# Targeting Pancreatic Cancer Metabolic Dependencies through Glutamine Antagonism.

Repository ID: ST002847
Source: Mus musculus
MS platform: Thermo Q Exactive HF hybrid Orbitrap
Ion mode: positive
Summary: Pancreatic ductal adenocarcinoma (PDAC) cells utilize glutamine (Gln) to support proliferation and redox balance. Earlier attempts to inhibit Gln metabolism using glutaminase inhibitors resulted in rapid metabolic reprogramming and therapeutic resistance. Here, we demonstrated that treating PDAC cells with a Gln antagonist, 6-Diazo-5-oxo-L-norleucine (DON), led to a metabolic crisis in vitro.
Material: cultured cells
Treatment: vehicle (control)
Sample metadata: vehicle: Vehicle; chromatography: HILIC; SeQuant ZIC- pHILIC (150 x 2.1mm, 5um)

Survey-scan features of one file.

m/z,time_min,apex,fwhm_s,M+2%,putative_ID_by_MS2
121.908,10.99,6.0e5,7,-,
121.930,10.99,4.7e5,9,-,
78.033,10.99,3.7e5,14,-,
131.614,10.99,3.5e5,11,-,
132.541,10.99,3.2e5,7,-,
132.077,11.02,4.8e8,14,-,
74.061,11.02,4.6e6,14,-,
125.076,11.02,4.2e6,12,-,
114.066,11.02,2.6e6,12,-,
78.068,11.02,9.0e5,12,-,
107.066,11.02,5.6e5,14,-,
121.911,11.02,5.1e5,19,-,
132.407,11.02,3.4e5,10,-,
78.023,11.02,3.0e5,9,-,
133.074,11.04,5.6e6,12,-,
121.933,11.04,5.1e5,15,-,
121.888,11.04,4.7e5,7,-,
78.011,11.04,4.2e5,5,-,
131.748,11.04,3.7e5,10,-,
131.718,11.04,3.0e5,11,-,
405.208,11.04,2.9e5,18,-,
165.088,11.06,4.3e7,21,-,
156.077,11.06,2.0e7,21,-,histidine; C6H9N3O2 [M+H]+
118.079,11.06,1.0e7,20,-,
110.072,11.06,5.3e6,22,-,
187.070,11.06,4.1e5,21,-,
348.069,11.08,2.2e6,13,-,
664.114,11.08,3.9e5,11,-,
332.561,11.08,3.6e5,15,-,
136.062,11.08,2.6e5,17,-,
132.095,11.08,2.6e5,12,-,
129.066,11.12,7.5e6,14,-,
83.061,11.12,1.0e6,13,-,
164.091,11.12,4.1e5,23,-,
164.085,11.14,1.2e6,26,-,
89.068,11.14,3.8e5,24,-,
123.055,11.14,3.7e5,28,-,
90.055,11.18,1.5e7,18,-,
94.063,11.18,4.0e6,13,-,
250.051,11.31,6.5e5,16,-,
90.092,11.31,5.9e5,22,-,
203.053,11.31,3.4e5,12,-,
234.077,11.33,4.3e6,17,2,
335.094,11.33,3.0e5,14,-,
130.159,11.35,5.4e6,5,-,
171.113,11.35,1.5e6,222,-,
137.046,11.35,8.6e5,5,-,
116.071,11.35,3.9e5,5,-,
146.092,11.40,3.6e5,12,-,
251.069,11.40,2.6e5,13,-,
169.058,11.42,2.7e5,14,-,
110.027,11.44,6.0e5,12,-,
149.023,11.44,5.2e5,17,-,
213.098,11.49,4.1e6,12,-,
541.159,11.49,2.7e5,16,-,
330.072,11.51,7.2e6,25,2,
346.046,11.51,6.6e5,23,8,
147.076,11.53,3.8e7,15,-,
130.050,11.53,3.8e7,15,-,
101.071,11.53,6.2e5,13,-,
171.076,11.53,4.9e5,12,-,
615.172,11.53,2.6e5,12,-,
308.091,11.55,6.2e7,16,4,
179.048,11.55,1.4e6,13,4,
519.178,11.55,1.1e6,15,8,
233.059,11.55,4.7e5,13,-,
85.048,11.55,2.9e5,12,-,
162.022,11.58,2.5e5,13,-,
126.022,11.66,4.1e6,13,2,
90.055,11.71,6.1e6,13,-,
133.061,11.77,2.3e6,11,-,
155.043,11.77,8.1e5,9,-,
104.071,11.82,3.0e6,13,-,
87.045,11.82,9.8e5,11,-,
86.061,11.82,8.1e5,13,-,
213.098,11.84,4.5e6,10,-,
214.091,11.84,2.7e6,215,-,
250.051,11.84,4.9e5,23,9,
118.086,11.84,3.2e5,11,-,
568.183,11.84,2.9e5,15,-,
131.047,11.84,2.7e5,10,-,
148.060,11.86,5.2e7,13,1,
84.045,11.86,1.0e7,13,-,
154.074,11.86,9.0e6,13,-,
102.055,11.86,3.3e6,13,-,
136.064,11.86,3.0e6,10,-,
89.055,11.86,2.0e6,12,-,
149.057,11.86,1.1e6,10,4,
153.077,11.86,4.1e5,10,-,
107.066,11.86,3.7e5,10,-,
214.098,11.86,3.3e5,210,-,
192.024,11.86,3.0e5,12,-,
184.119,11.89,3.0e5,7,-,
213.098,11.91,4.3e6,11,-,
329.192,11.91,7.1e5,16,-,
184.027,11.93,4.2e5,8,-,
184.118,11.95,6.9e5,9,-,
206.055,11.97,3.6e6,19,-,
222.029,11.99,3.1e5,16,-,
98.985,12.04,5.9e5,11,-,
